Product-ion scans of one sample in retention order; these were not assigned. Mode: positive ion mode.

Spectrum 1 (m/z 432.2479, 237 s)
m/z  Height
181.0976  91
211.1014  86
218.1102  82
240.1235  82
295.1187  84
297.1085  86
321.1623  100
346.0819  88
370.0885  100
414.2430  93

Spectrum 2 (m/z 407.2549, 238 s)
m/z  Height
83.0704  49
205.0838  30
211.0927  30
213.1073  34
317.2012  31
369.2084  40
373.2064  38
405.1936  100
405.2255  45
405.2410  38

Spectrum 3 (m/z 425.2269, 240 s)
m/z  Height
155.1033  57
291.2376  62
329.0903  57
347.1793  49
349.1624  52
365.1930  53
379.1378  58
409.2057  60
423.2365  85
425.2207  100

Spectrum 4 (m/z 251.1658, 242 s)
m/z  Height
125.9967  46
128.8409  61
159.9768  38
160.1002  41
177.0494  41
183.0986  66
203.0566  49
209.0850  45
235.2082  42
249.1415  100

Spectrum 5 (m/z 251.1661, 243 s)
m/z  Height
124.0517  69
133.0980  69
166.9951  69
177.0124  76
205.1266  68
231.9444  68
233.1554  100
242.1545  73
245.1055  69
249.1444  92

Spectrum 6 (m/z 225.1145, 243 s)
m/z  Height
112.9339  100
113.9600  73
185.0970  69
204.1046  69
207.1412  50
209.1829  15
210.1916  87
223.1421  62
223.1659  69

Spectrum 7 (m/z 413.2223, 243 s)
m/z  Height
223.1005  61
251.1184  70
259.1421  69
267.1000  64
299.2016  89
342.1464  57
393.2251  100
394.1998  59
395.2207  77
411.2021  66

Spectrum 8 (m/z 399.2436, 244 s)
m/z  Height
111.0446  77
133.1003  72
161.0864  80
162.9409  100
181.0469  74
288.0971  80
311.1933  70
374.2894  75
379.2653  77
397.2222  95

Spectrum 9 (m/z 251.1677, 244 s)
m/z  Height
139.0201  48
169.1274  47
177.0920  46
191.1047  94
215.1405  48
217.1038  47
222.1475  49
235.2024  48
249.1093  70
249.1462  100

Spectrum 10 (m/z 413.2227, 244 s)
m/z  Height
139.0741  81
183.1581  89
226.1044  78
279.8103  78
305.1736  78
363.1799  78
380.1306  93
403.0584  80
411.1955  78
411.2793  100

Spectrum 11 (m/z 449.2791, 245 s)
m/z  Height
169.0839  64
239.1442  80
259.1744  66
389.2234  70
390.2121  63
393.2097  76
415.2525  63
416.6732  86
435.1809  66
447.2305  100

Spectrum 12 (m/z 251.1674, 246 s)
m/z  Height
99.0467  48
124.8844  44
151.0426  45
177.9191  57
181.0682  48
206.0626  57
206.1017  54
211.9148  45
242.1139  45
249.1462  100

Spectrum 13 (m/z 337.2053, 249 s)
m/z  Height
133.0659  59
169.0488  53
178.0706  59
212.1874  40
227.1200  48
230.1143  40
321.1412  47
335.1473  36
335.1813  100
335.2194  51

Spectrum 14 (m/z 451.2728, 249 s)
m/z  Height
183.0960  30
218.0313  38
322.1300  34
337.9287  59
398.1782  33
407.9879  30
412.8749  34
434.3092  31
449.2504  69
451.2684  100

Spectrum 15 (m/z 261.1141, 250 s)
m/z  Height
116.9025  9
129.8598  5
136.0163  11
165.1282  12
219.0231  14
230.1145  8
259.1937  12
259.2674  11
261.1127  100

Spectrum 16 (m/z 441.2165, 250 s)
m/z  Height
146.0893  73
239.0734  67
285.1660  67
310.1659  76
319.1331  100
355.2322  76
409.2355  90
426.2549  82
432.2174  82
439.2318  98

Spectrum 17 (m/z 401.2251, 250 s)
m/z  Height
97.0642  54
124.0829  49
158.0596  60
179.0708  51
193.1300  54
217.1068  49
233.1709  53
343.1268  49
399.2255  100
401.2274  56

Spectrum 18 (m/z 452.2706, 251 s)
m/z  Height
121.0444  97
144.0755  95
228.1324  91
235.0926  88
335.1825  100
390.1375  100
408.1933  97
449.2576  82
450.2261  82
452.2753  86

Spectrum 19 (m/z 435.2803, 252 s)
m/z  Height
121.0313  17
207.1072  13
227.1233  19
356.1707  19
359.1858  14
378.2279  13
420.1992  13
433.2158  26
433.2570  35
435.2777  100

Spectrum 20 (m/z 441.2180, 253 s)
m/z  Height
123.0785  75
205.1241  72
360.8360  67
365.2236  73
375.6929  77
423.1909  73
425.3227  92
438.2423  72
439.1886  100
439.3305  81

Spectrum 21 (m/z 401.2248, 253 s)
m/z  Height
178.9723  64
188.0579  60
197.1168  97
223.1157  95
227.1252  100
264.0807  74
271.1393  66
336.9866  69
341.1720  69
399.2198  62

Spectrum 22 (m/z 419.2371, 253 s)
m/z  Height
120.0785  36
181.0488  29
213.1102  40
231.1256  46
233.1619  36
245.1399  47
401.2177  100
406.7431  29
417.2163  34
419.2309  42

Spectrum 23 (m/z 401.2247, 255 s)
m/z  Height
121.0663  36
135.0779  35
153.0775  37
157.0837  44
240.0561  44
318.0672  36
333.1139  37
345.2314  46
387.2355  69
401.2194  100

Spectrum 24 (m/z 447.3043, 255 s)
m/z  Height
153.0553  56
158.9617  83
173.1152  56
205.0955  56
259.0815  63
294.2172  60
392.1449  54
444.2332  74
445.1817  56
445.2195  100

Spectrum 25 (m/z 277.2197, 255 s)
m/z  Height
97.0975  68
139.9981  81
156.9802  76
201.1301  92
211.0960  100
238.1572  46
261.1809  44
275.1244  37

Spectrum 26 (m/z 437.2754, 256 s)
m/z  Height
110.0693  28
135.0753  24
225.0757  25
245.1333  23
269.8555  27
305.1417  24
319.1395  23
383.2523  24
435.2375  81
435.2700  100

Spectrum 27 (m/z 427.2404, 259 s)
m/z  Height
163.1211  42
198.8413  40
227.1316  55
309.3034  41
323.7819  52
373.1769  59
395.0778  48
408.2848  45
410.1570  41
425.2552  100

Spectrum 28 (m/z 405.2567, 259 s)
m/z  Height
97.1110  11
218.1541  12
223.1389  11
227.1225  15
245.1381  39
295.1937  12
310.2212  12
369.2293  18
387.2335  100
389.2485  14

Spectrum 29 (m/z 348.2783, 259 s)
m/z  Height
109.0651  94
137.0555  63
155.1079  84
173.1122  76
204.0105  80
277.1459  86
286.8886  57
293.0876  100

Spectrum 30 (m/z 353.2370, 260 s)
m/z  Height
179.8435  35
181.9717  38
218.0691  48
227.1225  36
251.1685  46
269.0745  36
269.7245  52
312.1627  44
314.1068  35
351.2142  100

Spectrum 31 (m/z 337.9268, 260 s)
m/z  Height
143.1116  79
147.0768  72
199.1295  100
251.0865  62
276.2222  89
299.2046  61
300.1969  69
314.0327  77
321.0800  71
335.1635  92

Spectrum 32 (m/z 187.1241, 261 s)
m/z  Height
80.0080  21
125.9846  28
126.9883  25
131.0142  23
143.9987  26
167.0824  23
185.1098  70
185.1564  22
185.2133  26
187.1219  100

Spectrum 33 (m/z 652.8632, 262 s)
m/z  Height
162.0603  38
337.2098  86
337.9217  84
338.9198  42
339.9222  100
509.6626  39
528.1279  48
564.5200  39
626.0948  44
650.2021  42

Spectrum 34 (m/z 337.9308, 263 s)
m/z  Height
131.9706  22
168.9736  25
224.1272  30
254.7584  37
277.2124  28
293.1729  22
320.2639  25
336.0220  32
336.1857  42
337.9266  100

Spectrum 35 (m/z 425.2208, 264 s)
m/z  Height
191.0663  32
209.1108  40
270.1662  30
308.1670  34
320.1109  37
321.2193  41
344.2256  27
423.1960  30
423.2405  100
425.2154  73

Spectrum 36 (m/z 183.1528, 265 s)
m/z  Height
111.1180  100
112.0157  37
138.1226  78
139.1302  24
141.9569  33
158.9313  27
159.9668  34
165.1381  35

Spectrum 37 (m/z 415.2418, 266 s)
m/z  Height
107.0780  55
133.1049  56
143.9885  55
171.1080  65
231.0995  61
239.1286  66
265.0710  76
387.1237  74
397.2215  100
406.7345  60

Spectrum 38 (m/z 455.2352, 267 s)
m/z  Height
187.1089  39
226.9608  37
239.1257  100
240.1253  47
248.0933  35
261.1097  37
293.1253  54
332.1224  37
399.0242  33
409.2469  36

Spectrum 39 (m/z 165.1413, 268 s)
m/z  Height
96.0791  51
111.1182  52
121.1012  39
122.1020  49
138.1268  100
139.0058  38
139.1311  47
156.1360  41
163.0639  39
165.1381  37

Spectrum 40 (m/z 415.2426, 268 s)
m/z  Height
131.0781  76
154.0860  64
205.1208  85
228.1377  53
229.1279  63
364.1776  100
374.8786  65
401.2497  61
413.1631  58
413.2062  56

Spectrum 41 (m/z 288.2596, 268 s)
m/z  Height
99.0764  34
116.0731  44
135.0499  36
209.0820  36
210.2175  37
222.2335  37
232.2081  36
252.2304  100
253.2422  50
270.2350  46

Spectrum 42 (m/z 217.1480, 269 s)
m/z  Height
91.0558  60
125.0952  42
135.0800  43
153.0945  77
167.8553  38
177.0857  79
178.0891  38
186.1437  56
199.0634  42
199.1308  100

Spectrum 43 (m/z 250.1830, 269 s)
m/z  Height
105.0660  65
121.0268  92
122.0317  61
169.1212  86
187.0708  100
190.0443  71
195.1375  92
218.9580  71
233.1159  73
233.1372  98

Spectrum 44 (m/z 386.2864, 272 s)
m/z  Height
97.0564  68
119.0557  73
120.0895  94
121.0664  100
148.0880  85
175.0876  90
182.0851  71
218.1551  73
254.9084  68
375.1686  84

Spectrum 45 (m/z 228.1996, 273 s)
m/z  Height
101.0516  59
109.0982  76
113.0950  45
175.1450  100
186.2228  54
189.9267  52
193.1589  95
209.1948  52
211.1687  78
226.1615  58

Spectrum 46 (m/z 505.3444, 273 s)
m/z  Height
151.0772  77
157.8496  98
251.1820  100
265.1784  94
267.0778  75
405.1833  79
437.2348  77
461.0866  92
499.1953  79
503.3002  77

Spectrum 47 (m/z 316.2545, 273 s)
m/z  Height
127.0088  75
141.9715  94
144.0207  79
149.1289  83
199.0666  96
257.1727  75
263.0856  79
276.1306  100
278.2505  75
314.2596  89

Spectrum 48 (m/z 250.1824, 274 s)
m/z  Height
90.9439  67
109.1008  100
121.0598  59
123.0785  64
144.9705  59
166.9595  77
170.0494  66
208.9991  66
219.1086  71
248.1033  64

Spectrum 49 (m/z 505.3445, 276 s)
m/z  Height
125.0625  36
247.1289  38
250.1732  100
325.2919  38
331.2201  48
333.3098  34
377.9874  40
472.2728  35
482.8286  57
503.3238  73

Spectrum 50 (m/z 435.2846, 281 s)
m/z  Height
121.1188  35
213.1250  39
235.1295  38
243.0813  34
301.1985  43
306.2035  37
359.2269  35
377.2334  39
433.2139  36
433.2474  100

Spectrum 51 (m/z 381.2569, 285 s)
m/z  Height
109.1009  100
136.0839  70
224.1697  76
303.6671  59
322.1451  57
351.2378  63
358.2364  66
377.0642  56
379.1618  59
379.2040  80

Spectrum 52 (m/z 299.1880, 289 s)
m/z  Height
161.8656  43
167.0648  51
183.1392  44
183.1716  36
199.0046  36
240.2319  38
241.0655  53
257.2471  100
266.2446  45
297.2085  36

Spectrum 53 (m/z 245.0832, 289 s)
m/z  Height
135.0547  32
178.1371  23
225.1149  14
237.1109  16
238.8826  25
245.0793  100

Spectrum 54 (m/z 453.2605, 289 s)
m/z  Height
189.0854  71
211.0960  71
312.0720  100
319.2254  77
396.2783  84
406.2412  74
437.2593  73
450.2427  82
451.2537  81
451.2693  74

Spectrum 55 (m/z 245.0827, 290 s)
m/z  Height
146.0365  64
188.0035  68
195.2075  100
215.0941  71
221.0486  68
225.1331  43
226.0210  71
231.1636  100
233.1894  75
243.2339  52

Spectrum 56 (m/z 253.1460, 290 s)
m/z  Height
113.0590  98
151.1507  100
162.9032  82
163.1446  78
185.1571  80
188.0171  69
215.1992  80
218.0729  86
219.2109  73
237.2155  69

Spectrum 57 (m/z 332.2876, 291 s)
m/z  Height
168.0747  84
171.1127  100
203.1026  84
249.1422  76
257.0931  71
279.2450  96
280.7237  94
295.2151  73
295.2221  69
313.1986  82

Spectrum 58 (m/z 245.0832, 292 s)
m/z  Height
84.0913  41
135.0494  100
146.8649  7
197.0274  39
198.2193  65
201.9750  24
205.1212  28
228.1622  25
230.0089  47
243.1529  47

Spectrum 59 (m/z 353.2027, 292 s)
m/z  Height
107.0894  43
135.0779  44
167.1034  40
195.9839  44
243.0412  71
253.1382  45
297.2529  43
306.1829  41
351.1801  100
351.2227  47

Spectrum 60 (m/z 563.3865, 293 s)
m/z  Height
123.0430  6
227.1264  18
279.1235  7
357.2718  7
365.2271  7
454.1839  6
517.2946  6
561.2208  6
561.3177  6
563.3785  100

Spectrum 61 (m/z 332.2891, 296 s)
m/z  Height
120.0938  69
156.9481  82
167.0665  78
231.1876  65
250.0066  78
263.1339  73
290.1009  85
291.2411  100
318.1383  80
330.1672  89

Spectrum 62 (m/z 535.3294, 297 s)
m/z  Height
167.0648  45
184.0670  38
227.0896  53
231.1391  39
244.1470  37
311.2113  37
323.1814  43
414.0935  42
474.1003  45
533.2975  100

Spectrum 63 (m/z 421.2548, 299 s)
m/z  Height
190.0526  37
194.1296  46
245.1429  32
275.1705  40
279.1512  31
293.0914  43
310.8880  36
338.2808  32
419.2441  32
421.2491  100

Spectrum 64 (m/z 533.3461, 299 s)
m/z  Height
112.0832  35
198.8697  34
282.1721  32
355.2017  30
360.2648  33
384.3990  32
387.2373  100
417.2662  36
531.3427  33
533.3513  36

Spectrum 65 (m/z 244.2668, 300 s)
m/z  Height
123.9189  76
181.0899  100
205.1240  73
207.1721  98
213.0785  82
226.9282  80
229.1945  82
242.1792  98
242.2040  67

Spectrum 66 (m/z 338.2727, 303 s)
m/z  Height
97.0660  92
133.0980  64
151.8289  100
156.0788  75
205.1494  98
212.1439  98
294.9821  72
311.1828  77
314.8344  87
316.1317  79

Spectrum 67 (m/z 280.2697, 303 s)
m/z  Height
128.0582  71
175.1478  55
248.2276  68
249.2358  61
249.9748  52
250.2549  75
251.2572  53
278.0782  65
278.1920  60
278.2527  100

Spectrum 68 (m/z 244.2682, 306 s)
m/z  Height
78.9223  69
85.0412  100
117.0724  59
135.0600  84
144.0993  63
173.9961  65
183.1015  65
189.1757  69
207.1642  66
217.0186  57

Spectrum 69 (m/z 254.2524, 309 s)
m/z  Height
110.1050  72
167.1445  68
171.1489  61
190.9840  74
191.1161  70
224.2497  97
236.2291  100
237.2110  63
238.2247  74
252.1162  74

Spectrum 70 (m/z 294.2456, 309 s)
m/z  Height
128.0629  98
129.0671  73
129.9981  62
140.1511  95
153.1266  98
178.1185  71
211.1566  76
213.1715  100
265.1846  69
275.1952  67

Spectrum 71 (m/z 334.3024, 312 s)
m/z  Height
211.8833  37
223.1305  32
225.1478  36
226.2542  30
256.2669  32
291.9480  30
295.9952  39
298.2590  36
316.2769  100
317.2795  51

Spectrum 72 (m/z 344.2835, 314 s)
m/z  Height
144.1020  19
201.1445  15
237.7768  22
240.2350  22
241.2420  16
293.2318  18
311.2082  17
317.1241  15
335.6839  18
344.2785  100

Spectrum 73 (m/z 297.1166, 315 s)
m/z  Height
142.9375  100
174.8189  38
214.9070  34
218.9376  31
232.0447  37
251.1376  44
294.2820  45
295.1123  36
295.1465  35
295.2217  59

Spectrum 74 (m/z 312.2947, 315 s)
m/z  Height
149.0558  56
168.0489  100
192.0914  74
225.0074  68
239.2550  81
272.2645  82
278.1814  69
294.2786  69
310.2043  69
310.2730  90

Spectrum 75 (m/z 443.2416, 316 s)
m/z  Height
251.8412  13
355.1085  14
359.0759  14
370.1194  13
398.6508  16
399.1634  100
400.1693  27
401.1954  15
415.2156  13
441.2322  17

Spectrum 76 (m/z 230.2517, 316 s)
m/z  Height
110.9776  40
111.0782  34
133.1046  35
145.9232  26
151.1479  30
195.1348  30
211.9845  45
213.2469  34
216.7548  35
228.2703  100

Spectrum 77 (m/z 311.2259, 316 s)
m/z  Height
121.0662  74
143.0809  81
187.7739  65
197.9557  66
231.1752  71
253.2614  77
291.1830  69
294.2818  89
304.1381  74
311.2230  100

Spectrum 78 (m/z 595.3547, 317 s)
m/z  Height
117.0896  61
248.8715  54
339.2332  54
367.2494  56
388.2366  56
469.2628  57
471.1359  65
561.2771  57
564.3367  72
593.3270  100

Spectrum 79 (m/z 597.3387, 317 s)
m/z  Height
115.0740  25
142.9342  57
153.0897  24
175.1322  27
265.0161  30
311.1248  70
312.1811  25
479.7419  27
594.2457  34
595.3423  100

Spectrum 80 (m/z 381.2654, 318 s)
m/z  Height
123.0497  40
136.9231  51
154.9274  55
213.9772  50
312.1424  46
323.1311  52
338.6839  53
341.1204  41
343.1414  100
379.2502  66

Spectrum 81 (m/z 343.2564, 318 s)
m/z  Height
195.1071  62
210.1255  65
227.2028  100
256.1426  52
279.1947  45
302.1942  58
307.2598  53
323.1109  58
341.1303  75
341.3226  62

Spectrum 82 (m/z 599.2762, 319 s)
m/z  Height
135.8654  24
142.9385  26
233.1859  30
245.1348  26
255.8303  26
311.1254  100
312.1245  33
395.2137  24
597.3289  88
597.3718  38

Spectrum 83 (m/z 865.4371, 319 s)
m/z  Height
137.0581  8
142.9380  14
277.1298  9
286.2731  9
311.1236  100
312.1307  14
329.1472  9
599.2618  90
600.2668  46
601.2495  12

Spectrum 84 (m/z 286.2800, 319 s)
m/z  Height
100.0754  12
100.8755  10
107.0604  13
120.9570  14
199.1701  11
209.1558  14
227.1658  14
266.2648  12
268.2623  100
269.2651  14

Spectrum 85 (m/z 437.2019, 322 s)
m/z  Height
200.0109  93
207.0983  69
282.7443  78
282.8045  89
327.1937  84
373.8122  85
378.4481  71
389.1824  76
389.4495  100
435.2651  69

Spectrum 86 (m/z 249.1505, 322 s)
m/z  Height
119.0881  98
149.0946  89
189.1647  100
191.1022  81
233.1829  32
247.0851  57
247.2353  68

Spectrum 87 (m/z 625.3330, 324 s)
m/z  Height
211.0869  93
225.1085  78
302.0933  75
438.2578  80
462.7445  76
570.3900  82
611.3618  85
613.3071  100
623.3074  85
623.3488  73

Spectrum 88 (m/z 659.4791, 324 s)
m/z  Height
96.0294  23
126.0547  52
142.9427  25
275.0955  23
376.2129  30
391.2905  40
393.3058  100
394.3187  41
589.5668  25
605.3531  26

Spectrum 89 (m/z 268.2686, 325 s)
m/z  Height
82.8673  73
95.0858  98
188.2404  90
191.1764  73
211.1998  65
229.2122  73
245.2706  92
251.1940  73
251.2413  84
253.2181  100

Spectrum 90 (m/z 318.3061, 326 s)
m/z  Height
95.0822  39
239.1998  56
254.2796  38
262.2276  32
264.2717  46
276.8455  34
282.2776  39
299.2161  38
300.2910  100
316.3251  80

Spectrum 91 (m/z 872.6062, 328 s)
m/z  Height
134.9113  20
146.1421  23
258.0541  21
319.3120  20
340.2788  100
341.2906  30
343.1359  31
601.2753  34
608.2371  21
620.3423  21

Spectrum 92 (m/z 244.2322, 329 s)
m/z  Height
123.9031  37
188.0793  37
201.1890  41
224.2136  23
225.1772  36
227.1934  100
242.2377  31
242.2998  25

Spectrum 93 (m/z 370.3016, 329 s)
m/z  Height
142.9403  31
149.9974  36
259.8344  31
268.2652  100
269.2660  71
311.1237  68
311.2296  32
329.1402  28
364.7094  33
368.2528  30

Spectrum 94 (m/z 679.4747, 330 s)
m/z  Height
109.0631  60
268.2689  100
351.2887  46
393.2249  52
405.3225  66
448.8714  46
465.2270  47
513.1511  49
538.6405  41
677.4821  42

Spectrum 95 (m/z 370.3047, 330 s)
m/z  Height
142.9332  31
221.1189  32
268.2631  100
268.7744  24
269.2668  40
311.1219  67
324.1726  28
333.2768  31
347.2010  25
368.2758  32

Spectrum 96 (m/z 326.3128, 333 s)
m/z  Height
89.9257  20
118.0934  20
135.1242  24
151.1433  24
155.1828  19
264.3202  23
268.2606  100
279.1651  19
286.9672  22
308.2976  25

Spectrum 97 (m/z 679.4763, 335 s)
m/z  Height
229.0802  75
301.1885  68
337.1031  100
363.1860  67
365.1917  100
369.3050  68
439.2848  68
509.0175  67
545.2817  65
677.1783  67

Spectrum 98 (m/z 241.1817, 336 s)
m/z  Height
109.1007  92
125.0938  100
137.0932  92
139.1093  74
149.1361  88
159.9645  72
219.9873  86
221.1875  88
222.1980  76
224.1693  74

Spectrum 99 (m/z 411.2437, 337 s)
m/z  Height
142.9430  80
147.0724  78
157.1077  94
203.9598  98
239.9944  90
307.1377  80
312.1213  78
337.1985  86
393.2374  100
409.0865  78

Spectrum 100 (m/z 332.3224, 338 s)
m/z  Height
105.0322  46
156.9829  43
256.7163  43
281.1537  43
296.2904  97
314.3009  100
315.3081  70
329.3106  38
330.2936  62
330.3552  38

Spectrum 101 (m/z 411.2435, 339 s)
m/z  Height
124.0785  69
183.1340  88
215.1756  94
251.2008  79
309.2168  62
311.1131  100
312.1074  65
366.1866  60
389.1868  81
409.2115  67

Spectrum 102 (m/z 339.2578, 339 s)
m/z  Height
107.0874  21
147.0990  15
203.1620  13
257.1056  13
280.3134  14
283.2401  16
299.1780  14
337.1032  100
337.2426  23
339.2527  56

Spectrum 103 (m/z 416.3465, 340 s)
m/z  Height
272.2187  85
305.1286  93
312.2938  80
313.2900  71
339.2888  80
340.3418  100
374.1861  69
399.2279  73
413.2678  69
414.2962  84

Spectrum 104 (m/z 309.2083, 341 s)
m/z  Height
140.0453  55
142.9395  55
156.9805  42
222.0883  57
245.0748  57
247.2732  74
251.1378  55
293.2066  60
307.2216  55
309.2069  100

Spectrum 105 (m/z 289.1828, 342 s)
m/z  Height
90.8908  44
135.0039  34
155.1035  38
205.1869  36
207.9588  31
223.1099  28
239.1505  36
265.1589  30
287.3010  25
289.1809  100

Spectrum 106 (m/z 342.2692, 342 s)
m/z  Height
106.0478  100
109.1008  61
109.1195  63
135.1219  74
207.1015  59
261.0878  71
297.1642  63
307.2601  67
309.7036  74
342.2659  100

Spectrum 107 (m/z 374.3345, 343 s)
m/z  Height
165.0693  23
255.2296  100
256.2382  31
265.2235  20
317.2122  21
323.1168  21
362.9182  21
367.0399  20
372.2238  22
372.3068  55

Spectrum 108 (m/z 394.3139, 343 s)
m/z  Height
110.0695  100
149.0291  66
156.0740  50
158.0871  50
163.0808  56
198.1211  44
311.1304  49
325.2634  55
329.2744  61
392.3103  48

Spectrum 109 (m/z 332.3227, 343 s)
m/z  Height
95.0860  65
132.9902  65
159.1273  80
203.0654  64
271.1785  58
273.1190  61
286.1380  67
289.1422  74
296.2879  61
314.3036  100

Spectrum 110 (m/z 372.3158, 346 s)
m/z  Height
150.0807  13
278.1317  12
303.1971  25
312.1285  19
313.2336  25
318.1987  13
333.1395  12
338.3033  12
339.2044  15
372.3108  100

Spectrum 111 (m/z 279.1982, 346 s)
m/z  Height
140.9843  61
141.0930  78
203.1790  59
218.9466  83
222.1803  84
277.1787  100
277.2213  59

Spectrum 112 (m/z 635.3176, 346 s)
m/z  Height
139.0742  75
171.0084  78
205.0871  88
265.0973  86
313.1491  83
336.2271  88
447.2631  95
515.3617  92
553.2952  100
614.8032  95

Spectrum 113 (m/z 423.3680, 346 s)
m/z  Height
223.1901  37
226.9433  40
309.1643  37
310.1414  38
310.2256  38
311.1342  43
320.2881  100
321.2862  59
322.3126  38
357.1367  62

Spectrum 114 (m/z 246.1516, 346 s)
m/z  Height
136.0466  96
166.1606  59
189.1594  63
202.9918  71
207.1301  59
228.1863  82
229.1946  71
231.1120  100
244.2995  67

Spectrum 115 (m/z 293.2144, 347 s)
m/z  Height
107.0482  58
151.1073  44
177.1238  54
222.0792  39
249.2204  45
275.2039  100
277.2215  40
284.1651  52
291.1526  48
291.1928  64

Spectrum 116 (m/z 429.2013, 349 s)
m/z  Height
87.0498  46
195.1186  44
220.1051  43
225.1552  76
243.1587  47
337.9513  45
349.1375  75
349.3071  52
367.1415  100
427.2095  46

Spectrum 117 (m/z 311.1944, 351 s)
m/z  Height
107.0851  18
113.1329  19
142.9999  16
151.1454  19
193.1380  17
266.2874  20
277.2192  18
294.2131  18
296.2937  100
309.1725  16

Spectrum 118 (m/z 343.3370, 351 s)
m/z  Height
193.0800  46
231.1388  69
240.2347  42
273.1647  49
282.2798  81
318.9442  41
326.3072  49
327.3140  46
341.2008  48
341.2706  100

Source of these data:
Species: Homo sapiens
Mass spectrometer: maXis
Preparation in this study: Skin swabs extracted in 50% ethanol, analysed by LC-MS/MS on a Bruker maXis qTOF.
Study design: Skin swab samples were collected from 17 facial spots of one volunteer every day for 10 days to map the skin surface chemistry over time. Beauty products used by the subject were also analysed to relate skin molecules to product exposure.
This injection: time: day 4; material: facial skin swab
Study: 3D molecular analysis of skin surface Time Course -man-Face. MS/MS Data
MassIVE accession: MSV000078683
